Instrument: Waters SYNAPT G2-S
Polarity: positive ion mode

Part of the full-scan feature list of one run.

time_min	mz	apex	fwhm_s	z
6.52	467.1841	5.4e2	20	-
6.52	209.1296	5.3e2	62	-
6.52	357.0117	4.5e2	29	-
6.58	282.0491	1.5e3	33	-
6.58	808.5715	1.4e3	52	-
6.58	112.0512	9.1e2	17	-
6.58	811.6049	8.2e2	57	-
6.58	273.2169	7.7e2	17	-
6.58	832.5791	7.6e2	45	-
6.58	164.0812	7.5e2	21	-
6.58	423.1616	6.9e2	17	-
6.58	114.0918	5.9e2	24	-
6.58	477.2963	5.4e2	29	-
6.58	341.1851	5.4e2	20	-
6.58	822.7498	4.5e2	37	-
6.58	716.5184	3.4e2	57	-
6.66	683.2857	1.3e3	21	-
6.66	651.3769	1.2e3	32	-
6.66	307.1216	1.0e3	24	-
6.66	321.2169	1.0e3	29	-
6.66	597.3360	7.8e2	29	-
6.66	766.5301	6.1e2	44	-
6.66	796.5200	5.9e2	45	1
6.66	335.1104	5.3e2	21	-
6.72	102.0553	1.6e3	20	-
6.72	143.0736	1.5e3	15	-
6.72	304.2113	1.3e3	24	-
6.72	179.0272	1.3e3	17	-
6.72	171.1495	1.2e3	106	-
6.72	333.0666	1.1e3	20	-
6.72	667.3115	9.3e2	17	-
6.72	598.3340	9.0e2	20	-
6.72	115.0550	8.5e2	24	-
6.72	133.0863	7.7e2	226	-
6.72	849.7710	7.4e2	29	-
6.72	756.5494	4.8e2	40	-
6.80	230.1384	1.8e3	15	-
6.80	142.0653	1.5e3	20	-
6.80	132.0808	1.4e3	15	-
6.80	265.0353	1.1e3	20	-
